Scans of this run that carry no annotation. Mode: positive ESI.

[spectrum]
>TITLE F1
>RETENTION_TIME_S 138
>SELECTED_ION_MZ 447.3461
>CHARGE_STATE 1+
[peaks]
289.2428:1.000
141.0672:0.810
431.1289:0.490
307.2728:0.419
429.9671:0.320
99.1375:0.301
85.0683:0.281
149.0144:0.279
428.9478:0.256
349.1769:0.251
386.8537:0.156
167.0756:0.148
343.0143:0.120
303.1848:0.085
395.3419:0.082
300.2412:0.076
384.8727:0.074
199.1453:0.056
403.0545:0.050
177.1195:0.035
364.9561:0.035
417.3069:0.033
231.0049:0.027
226.2087:0.020

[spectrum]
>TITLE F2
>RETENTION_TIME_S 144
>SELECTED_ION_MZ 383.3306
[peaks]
365.1614:1.000
325.2113:0.417
323.0106:0.407
340.9405:0.390
356.2643:0.304
247.2967:0.297
239.1836:0.196
337.2662:0.195
338.9883:0.177
366.2180:0.156
163.1480:0.132
99.0416:0.130
271.0891:0.123
356.9499:0.123
367.1791:0.120
163.9387:0.115
151.1128:0.113
347.7921:0.107
225.1963:0.089
241.2566:0.088
80.9957:0.073
199.0931:0.071
201.2347:0.057
161.0067:0.056
219.0813:0.054
135.0763:0.049
273.2530:0.041
313.3079:0.040
178.1277:0.035

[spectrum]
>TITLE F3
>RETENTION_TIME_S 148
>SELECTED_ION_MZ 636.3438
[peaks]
619.3782:1.000
573.3669:0.253
235.1173:0.150
367.2036:0.102
323.2749:0.074
618.5441:0.065
627.5601:0.061
517.2773:0.059
279.1823:0.045
339.4066:0.034
207.1294:0.028
455.2014:0.028
441.3436:0.028
237.1474:0.026
365.2734:0.025
559.0357:0.025
191.1405:0.023
601.5868:0.023
411.2705:0.022

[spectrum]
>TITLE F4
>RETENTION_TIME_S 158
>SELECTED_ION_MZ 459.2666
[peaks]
450.8981:1.000
441.9424:0.421
443.1560:0.153
425.2238:0.139
133.0601:0.054
447.9253:0.049
325.3336:0.039
280.8212:0.032
265.2545:0.031
438.3234:0.030
272.7488:0.025
273.7708:0.023
202.1433:0.023
371.3683:0.022

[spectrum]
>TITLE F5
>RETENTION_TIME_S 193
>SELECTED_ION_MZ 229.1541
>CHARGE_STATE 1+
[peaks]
211.1662:1.000
197.0866:0.517
137.0535:0.376
169.9695:0.355
187.1389:0.306
142.0841:0.290
193.0256:0.219
179.1949:0.135
185.1217:0.121
155.1026:0.085
183.1160:0.075
154.0019:0.074
171.1010:0.072
212.1735:0.060
201.0905:0.039

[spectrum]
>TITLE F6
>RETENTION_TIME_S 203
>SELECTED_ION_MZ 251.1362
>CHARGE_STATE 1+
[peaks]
233.2209:1.000
192.1747:0.511
191.2078:0.172
145.0057:0.164
131.0793:0.116
128.9187:0.105
117.0430:0.096
133.0495:0.080
123.0957:0.055
101.0137:0.050
209.1443:0.045
177.2097:0.042

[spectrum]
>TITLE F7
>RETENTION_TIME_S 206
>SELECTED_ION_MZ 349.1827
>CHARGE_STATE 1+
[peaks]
349.1826:1.000
186.9122:0.154
137.0650:0.111
136.0618:0.096
128.9534:0.062
282.8693:0.054
144.9274:0.037
216.1951:0.035
156.9506:0.029
170.1797:0.028
265.8596:0.026

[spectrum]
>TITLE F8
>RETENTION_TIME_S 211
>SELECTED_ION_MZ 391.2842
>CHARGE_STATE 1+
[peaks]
279.2368:1.000
148.9851:0.938
167.0645:0.305
113.0822:0.248
71.0986:0.134
261.0924:0.115
374.3713:0.099
379.6853:0.056
373.3034:0.049
359.1161:0.046
246.0435:0.028

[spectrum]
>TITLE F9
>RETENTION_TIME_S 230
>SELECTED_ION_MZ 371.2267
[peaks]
177.0664:1.000
133.0177:0.929
283.1956:0.438
327.2729:0.418
265.1465:0.386
221.0995:0.356
89.0632:0.345
353.3249:0.311
363.2741:0.118
309.2868:0.110
195.1588:0.055
259.2650:0.048
273.8217:0.047
239.1866:0.040
175.1035:0.030
131.0405:0.029
219.1541:0.024
355.1982:0.024
339.3795:0.023
311.1403:0.021
354.2417:0.021
223.1885:0.020

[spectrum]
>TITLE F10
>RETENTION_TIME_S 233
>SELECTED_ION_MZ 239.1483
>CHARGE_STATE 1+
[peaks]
195.0568:1.000
222.0677:0.802
179.0257:0.659
125.0150:0.587
205.0412:0.407
177.0463:0.259
194.0728:0.191
179.0620:0.153
223.0527:0.128
166.0417:0.127
204.0571:0.120
151.0309:0.120
167.0257:0.108
138.9941:0.073
163.0307:0.050
155.1174:0.043
141.0098:0.042
142.0781:0.025
153.0111:0.021

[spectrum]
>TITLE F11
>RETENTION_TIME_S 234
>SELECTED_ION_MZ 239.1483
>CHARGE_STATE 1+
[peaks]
222.0654:1.000
133.1215:0.228
177.0867:0.138
223.0360:0.137
195.1421:0.098
151.1343:0.061
205.0927:0.046
194.1313:0.044
88.9964:0.041
208.1307:0.021

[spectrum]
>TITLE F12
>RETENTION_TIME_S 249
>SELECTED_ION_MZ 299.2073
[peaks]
199.1028:1.000
281.2151:0.576
198.1721:0.468
282.2683:0.374
267.1418:0.369
167.0224:0.232
257.1952:0.199
241.0159:0.173
230.0802:0.141
169.0990:0.137
146.9941:0.136
269.0847:0.126
189.2377:0.126
270.9864:0.104
257.8329:0.104
239.1490:0.103
155.0699:0.100
109.1081:0.093
177.0717:0.092
253.1067:0.085
235.1399:0.084
227.2007:0.082
225.1812:0.082
101.0579:0.076
235.9904:0.076
134.9031:0.075
256.1286:0.074
176.1044:0.062
243.1564:0.059
128.9922:0.058
254.1064:0.056
110.0651:0.055
200.0171:0.051
127.0634:0.047
151.1521:0.043
83.0241:0.039

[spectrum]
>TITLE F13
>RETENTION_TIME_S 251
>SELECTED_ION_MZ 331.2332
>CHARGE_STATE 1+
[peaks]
185.1010:1.000
313.2629:0.279
256.2271:0.181
187.2235:0.176
253.0958:0.114
295.2322:0.111
305.1679:0.043
257.2690:0.038
314.2809:0.037
260.2317:0.033
255.1927:0.032
225.2093:0.031
299.3383:0.028
197.0585:0.023
116.0857:0.022
229.1180:0.022
141.0274:0.022
273.3291:0.022
221.1135:0.022
272.2031:0.021

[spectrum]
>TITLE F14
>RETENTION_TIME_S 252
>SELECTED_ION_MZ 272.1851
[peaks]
254.2675:1.000
255.2688:0.432
185.0615:0.254
240.0559:0.251
209.2065:0.096
115.0205:0.094
123.1062:0.091
241.1341:0.090
214.1154:0.060
61.9990:0.059
153.1224:0.057
227.0815:0.053
212.1774:0.049
228.0940:0.045
155.1708:0.042
243.1887:0.039
140.1745:0.029
150.1061:0.024

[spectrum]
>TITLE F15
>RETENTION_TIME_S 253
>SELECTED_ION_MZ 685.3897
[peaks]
485.4683:1.000
284.2511:0.978
567.5797:0.657
199.1813:0.461
667.3015:0.381
664.9270:0.342
542.1027:0.331
613.2118:0.329
358.8192:0.328
555.8074:0.290
585.4988:0.286
674.2357:0.271
653.3157:0.262
546.7225:0.257
604.4674:0.256
229.7499:0.212
649.3444:0.211
474.5215:0.200
606.3453:0.198
675.5136:0.191
446.2935:0.190
470.2727:0.184
587.4731:0.180
498.6920:0.179
650.5460:0.179
430.2408:0.174
549.6188:0.170
202.1774:0.168
341.1327:0.161
342.1760:0.157
307.3614:0.154
155.1263:0.148
637.6282:0.141
486.3573:0.139
504.3660:0.135
286.2112:0.126

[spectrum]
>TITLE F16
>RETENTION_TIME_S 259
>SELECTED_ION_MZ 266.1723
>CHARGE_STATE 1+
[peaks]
266.1725:1.000
224.9785:0.099
234.0728:0.085
177.0452:0.062
238.0616:0.061
223.9803:0.048
179.7808:0.040
123.9270:0.038
98.0721:0.035

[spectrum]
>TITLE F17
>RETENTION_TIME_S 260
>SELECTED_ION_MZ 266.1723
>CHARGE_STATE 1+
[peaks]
248.2440:1.000
249.2867:0.922
234.0089:0.598
130.0548:0.423
222.1248:0.320
247.2906:0.218
231.2202:0.204
220.1254:0.175
230.1081:0.139
135.0483:0.137
162.9462:0.131
206.9644:0.124
168.0704:0.115
185.1237:0.114
221.2575:0.105
209.1921:0.095
208.1302:0.084
58.9443:0.050

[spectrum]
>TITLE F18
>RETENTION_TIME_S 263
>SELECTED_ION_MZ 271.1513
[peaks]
252.9511:1.000
239.1930:0.535
211.1894:0.400
243.1829:0.391
212.1747:0.320
111.0903:0.254
185.0794:0.242
254.0139:0.212
202.1108:0.191
221.2718:0.182
227.1204:0.173
226.2776:0.141
235.2725:0.117
197.1620:0.108
183.0460:0.105
171.0919:0.091
231.1027:0.082
183.8832:0.081
223.1033:0.073
181.1718:0.068
187.1049:0.055
207.9951:0.055

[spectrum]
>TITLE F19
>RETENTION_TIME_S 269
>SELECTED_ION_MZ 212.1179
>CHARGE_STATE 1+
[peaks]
180.1353:1.000
152.0893:0.811
194.1825:0.750
184.1868:0.123
141.1469:0.091
156.1335:0.081
168.0891:0.073
138.0954:0.070
166.1763:0.044
177.0950:0.043
99.1369:0.037
148.1724:0.036
171.1244:0.034
154.2026:0.033
135.1539:0.033
163.1564:0.021

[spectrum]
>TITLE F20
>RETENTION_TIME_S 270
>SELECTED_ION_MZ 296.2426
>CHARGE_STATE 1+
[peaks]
251.2514:1.000
278.2293:0.679
279.1807:0.482
264.2858:0.266
238.1953:0.147
230.2156:0.087
198.1550:0.086
88.0619:0.084
253.2406:0.071
117.0250:0.071
261.2610:0.064
239.1818:0.060
265.2036:0.058
252.2552:0.051
121.0045:0.047
220.2597:0.046
186.1875:0.045
136.0279:0.043
273.0986:0.043
236.0135:0.041
162.1648:0.040
219.0789:0.034
146.0807:0.034
214.0764:0.033

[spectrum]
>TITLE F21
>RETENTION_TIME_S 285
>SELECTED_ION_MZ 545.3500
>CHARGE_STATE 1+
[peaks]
527.1418:1.000
485.2703:0.619
536.6938:0.577
528.2782:0.464
441.1047:0.449
373.0844:0.442
501.3535:0.393
528.9475:0.362
442.3699:0.361
502.2119:0.354
417.3647:0.346
353.1468:0.320
329.2271:0.284
357.2261:0.269
487.2097:0.249
449.2071:0.241
445.9350:0.240
339.1090:0.203
327.2593:0.197
471.1218:0.195
517.0412:0.194
285.2629:0.192
419.4087:0.185
324.7484:0.181
289.2151:0.165
514.8633:0.158
409.9244:0.155
443.2704:0.143
407.3634:0.135
537.4548:0.133
220.8587:0.133
375.3583:0.131
184.9280:0.128
481.1539:0.127
399.3913:0.120
209.7918:0.117

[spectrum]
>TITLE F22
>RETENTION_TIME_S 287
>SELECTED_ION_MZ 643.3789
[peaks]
403.3036:1.000
543.4600:0.896
342.1901:0.799
625.4272:0.645
635.1123:0.632
385.4381:0.488
221.0439:0.472
449.8031:0.453
357.2857:0.379
607.7062:0.368
611.4564:0.344
472.1399:0.340
634.1474:0.337
623.6332:0.328
507.7896:0.328
367.1012:0.311
583.2487:0.310
599.2699:0.304
626.2447:0.298
617.4711:0.271
407.2043:0.263
497.3628:0.258
564.6055:0.257
555.3893:0.231
501.5207:0.225
451.3691:0.225
184.1684:0.222
528.2486:0.218
457.2400:0.217
469.0388:0.211
545.4370:0.209
444.2953:0.195
549.1643:0.174
463.2192:0.156
521.9698:0.151
556.9117:0.149

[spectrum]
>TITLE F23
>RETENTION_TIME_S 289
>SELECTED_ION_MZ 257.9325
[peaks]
226.1070:1.000
257.9327:0.207
241.1090:0.165
239.0819:0.133
190.8002:0.092
191.9026:0.085
175.0492:0.083
226.0513:0.077
208.9754:0.076
180.8171:0.073

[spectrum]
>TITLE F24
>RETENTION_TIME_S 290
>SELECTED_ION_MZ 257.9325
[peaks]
240.2325:1.000
226.2439:0.895
241.2897:0.722
92.0093:0.172
223.2604:0.149
184.0153:0.143
160.1145:0.143
215.1877:0.132
208.0667:0.123
150.9391:0.106
104.1049:0.090
86.1085:0.084
177.1493:0.079
216.0348:0.059
185.0257:0.048
180.1201:0.034
95.0983:0.032
200.1303:0.021

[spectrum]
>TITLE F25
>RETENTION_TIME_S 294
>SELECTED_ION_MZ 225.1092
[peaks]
207.1815:1.000
149.9770:0.572
193.1510:0.338
167.1125:0.324
155.0665:0.172
161.1382:0.160
151.0592:0.142
179.0494:0.122
169.1872:0.117
208.1655:0.098
197.2018:0.098
189.1083:0.092
99.0456:0.081
140.0036:0.067
87.0751:0.060
125.1079:0.059
175.1642:0.056
147.1289:0.055
107.9449:0.050
135.1379:0.050
138.9477:0.048
182.1889:0.047
174.1454:0.040
163.1293:0.038
101.1010:0.027
111.0228:0.026
112.9674:0.025
165.1763:0.022
95.0118:0.020

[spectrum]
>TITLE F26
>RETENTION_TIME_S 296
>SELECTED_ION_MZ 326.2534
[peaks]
308.2347:1.000
309.2471:0.856
251.0385:0.826
174.8624:0.298
294.2369:0.269
183.0462:0.240
284.1623:0.224
249.0782:0.175
280.9532:0.165
201.0075:0.159
318.2214:0.152
153.8740:0.145
179.0039:0.139
96.8822:0.132
291.1448:0.126
213.0594:0.123
215.0309:0.109
154.9644:0.099
226.2375:0.090
168.1861:0.088
197.0897:0.086
165.0980:0.081
121.0030:0.080
182.1180:0.078
263.2828:0.065
262.0883:0.064
264.1402:0.055
278.1549:0.055
199.8884:0.048
244.8301:0.042
299.3098:0.041
106.9624:0.040
251.7885:0.040
177.7850:0.039
246.2825:0.038
268.1846:0.037

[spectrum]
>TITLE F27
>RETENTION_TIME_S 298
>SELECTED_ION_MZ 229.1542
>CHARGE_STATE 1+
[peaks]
229.1546:1.000
155.1177:0.036
212.1762:0.017
142.0863:0.016
128.9533:0.013
220.0927:0.007
161.0734:0.006
160.1037:0.005
91.9987:0.005

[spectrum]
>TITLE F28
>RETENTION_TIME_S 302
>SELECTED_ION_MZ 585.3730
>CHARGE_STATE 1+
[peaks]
284.1319:1.000
184.1347:0.580
485.3770:0.364
576.7255:0.248
385.3051:0.239
553.4912:0.195
371.3373:0.182
484.3029:0.119
557.4246:0.099
567.2961:0.098
343.0652:0.084
532.4153:0.081
215.1068:0.079
299.7158:0.076
574.4855:0.076
543.2742:0.074
469.2986:0.068
522.0947:0.065
126.1004:0.063
462.3019:0.062
373.1706:0.060
412.4341:0.058
527.0779:0.057
540.3606:0.049
517.4680:0.048
411.3351:0.047
513.4409:0.046
487.4731:0.045
536.2211:0.045
445.3921:0.044
227.1271:0.043
568.1573:0.042
202.0985:0.042
274.0993:0.042
426.3656:0.041
550.1166:0.040

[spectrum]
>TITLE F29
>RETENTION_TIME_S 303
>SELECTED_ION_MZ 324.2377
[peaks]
279.2818:1.000
289.2566:0.877
307.2359:0.791
306.3321:0.383
267.9975:0.102
293.2011:0.093
226.0351:0.084
264.3046:0.080
261.0230:0.077
197.1760:0.076
316.3353:0.074
292.2637:0.068
143.9174:0.063
242.1584:0.062
251.1208:0.056
113.9768:0.056
313.0312:0.053
210.1812:0.052
156.1164:0.050
282.9323:0.049
252.0834:0.047
300.7607:0.045
137.0394:0.042
175.0928:0.035
239.0133:0.033
237.1392:0.031
240.2287:0.028
203.1614:0.027
265.2791:0.026
249.2383:0.025
247.2534:0.023
214.1422:0.022

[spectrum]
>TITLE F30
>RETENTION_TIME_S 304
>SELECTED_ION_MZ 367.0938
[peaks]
367.0959:1.000
339.0991:0.073
183.0453:0.067
117.0904:0.053
349.0855:0.044
360.0830:0.030
337.6619:0.027

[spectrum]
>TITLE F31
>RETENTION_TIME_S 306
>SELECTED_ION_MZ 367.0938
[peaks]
309.0413:1.000
349.1654:0.669
277.1463:0.436
233.1190:0.356
251.2018:0.321
175.1430:0.298
340.1166:0.257
193.2097:0.256
117.0457:0.175
279.2946:0.156
331.0808:0.137
267.3072:0.126
295.1543:0.113
219.2410:0.112
350.3698:0.112
225.1316:0.112
249.2293:0.110
115.0960:0.108
201.2400:0.105
325.2078:0.089
212.0532:0.082
293.2094:0.077
239.1234:0.076
123.0715:0.073
191.1682:0.070
137.0221:0.068
299.0926:0.062
163.1596:0.061
263.2168:0.060
287.3116:0.059
322.1801:0.058
307.1006:0.057
127.0980:0.055
143.0854:0.052
339.1354:0.051
213.1180:0.045

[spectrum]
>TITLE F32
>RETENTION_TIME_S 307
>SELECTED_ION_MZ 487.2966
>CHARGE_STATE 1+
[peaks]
375.1715:1.000
319.1091:0.147
431.2351:0.101
128.1029:0.065
433.9850:0.057
244.8246:0.056
481.4335:0.054
165.1572:0.052
263.9601:0.052
470.9238:0.052
138.0641:0.051

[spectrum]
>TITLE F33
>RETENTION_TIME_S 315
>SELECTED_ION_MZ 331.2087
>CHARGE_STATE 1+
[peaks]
331.2090:1.000
137.0455:0.109
98.9838:0.091
185.1277:0.051
199.0870:0.032
300.9963:0.025
106.9017:0.022

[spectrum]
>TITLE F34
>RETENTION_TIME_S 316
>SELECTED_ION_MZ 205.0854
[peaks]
205.0863:1.000
163.1116:0.131
187.9250:0.128
177.0468:0.115
170.0721:0.108
178.9641:0.083
149.0616:0.077
95.9501:0.067

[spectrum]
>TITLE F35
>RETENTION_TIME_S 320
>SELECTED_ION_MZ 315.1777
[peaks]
315.1772:1.000
283.1074:0.287
255.1125:0.143
241.0968:0.080
227.0890:0.075
229.0968:0.012
268.0853:0.010
145.0038:0.010
269.1279:0.007
297.1891:0.006
291.2859:0.006

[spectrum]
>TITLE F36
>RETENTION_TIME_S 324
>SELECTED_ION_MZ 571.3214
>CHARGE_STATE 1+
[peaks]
371.2654:1.000
202.1016:0.766
554.1924:0.246
553.1444:0.146
372.3197:0.109
144.9862:0.106
284.1585:0.083
122.9931:0.077
526.4224:0.072
473.2657:0.069
488.9505:0.066
455.0461:0.065
524.5452:0.064
402.3442:0.061
562.3540:0.060
324.9636:0.054
525.2614:0.051
486.8828:0.048
529.3515:0.042
563.1558:0.042
397.2158:0.038
513.3575:0.038
502.2566:0.036
273.8073:0.035
203.0118:0.032
511.1541:0.032
430.2253:0.031
398.4428:0.031
331.3345:0.029
227.8518:0.028
528.3675:0.028
545.8725:0.026
169.1340:0.026
539.0790:0.025
403.3295:0.023
305.1088:0.022

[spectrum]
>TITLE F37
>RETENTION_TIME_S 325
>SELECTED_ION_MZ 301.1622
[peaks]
269.2141:1.000
283.1487:0.593
284.2328:0.321
173.0961:0.315
130.0604:0.290
241.2046:0.239
213.0541:0.224
211.0976:0.213
171.0988:0.196
252.2122:0.191
253.1471:0.174
117.0767:0.138
246.9397:0.123
280.1605:0.121
154.9937:0.115
193.0916:0.113
151.0052:0.107
255.1551:0.104
179.0569:0.084
187.1982:0.082
158.9997:0.075
156.9943:0.068
165.1366:0.061
215.0766:0.060
169.0370:0.059
256.2119:0.056
96.0319:0.051
185.0404:0.048
98.0665:0.047
141.0435:0.041
227.1801:0.038
73.0747:0.037
260.0240:0.036

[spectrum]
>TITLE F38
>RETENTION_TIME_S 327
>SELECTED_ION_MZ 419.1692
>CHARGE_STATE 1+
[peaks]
401.2890:1.000
387.2558:0.725
127.0646:0.258
359.2767:0.243
364.6898:0.187
345.2577:0.185
265.2787:0.179
293.1935:0.168
376.9571:0.159
190.1243:0.147
385.3729:0.134
375.4134:0.131
291.1582:0.115
397.8685:0.113
391.3714:0.112
275.9413:0.108
191.0959:0.103
275.2083:0.101
274.1764:0.100
344.1698:0.086
356.2708:0.081
113.0186:0.079
349.2652:0.079
270.2450:0.067
208.1643:0.062
289.1269:0.056
309.1584:0.055
147.1056:0.054
292.2898:0.052
217.1750:0.049
374.2436:0.048
327.0703:0.044
123.1503:0.041
268.0958:0.040
175.0709:0.040
259.2988:0.034

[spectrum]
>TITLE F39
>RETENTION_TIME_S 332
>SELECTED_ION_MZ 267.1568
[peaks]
249.2002:1.000
151.1287:0.118
209.1218:0.114
221.2346:0.086
250.2342:0.086
235.1925:0.062
177.1919:0.051
185.1326:0.050
169.1399:0.048
203.1349:0.047
167.2102:0.045
129.0572:0.038
197.1894:0.037
179.1870:0.037
181.0925:0.036
207.1820:0.036
193.1273:0.035
153.1727:0.035
189.2131:0.034
136.0112:0.032
191.1095:0.032
110.0330:0.032
143.0441:0.031
211.1064:0.027
139.0923:0.027
121.0490:0.026
239.1081:0.023
123.0062:0.022
208.1298:0.021
113.0207:0.020

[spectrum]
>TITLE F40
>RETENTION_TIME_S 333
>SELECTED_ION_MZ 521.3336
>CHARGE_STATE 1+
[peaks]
485.4791:1.000
504.4256:0.281
503.2040:0.272
461.3985:0.113
489.4605:0.106
477.6633:0.072
368.9695:0.059
325.3791:0.046
125.0961:0.042
305.1976:0.039
462.4613:0.038
393.4774:0.038
408.3452:0.038
293.2850:0.037
476.3253:0.032
510.0527:0.031
457.4024:0.031
512.1498:0.028
479.5793:0.027
280.7514:0.026
463.4700:0.025
227.1222:0.024
279.1099:0.023
488.3423:0.023
433.4837:0.020

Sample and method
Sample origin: Papio anubis
MS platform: LTQ Orbitrap Velos (Thermo Scientific)
Sample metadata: material: fetal cardiac tissue
Data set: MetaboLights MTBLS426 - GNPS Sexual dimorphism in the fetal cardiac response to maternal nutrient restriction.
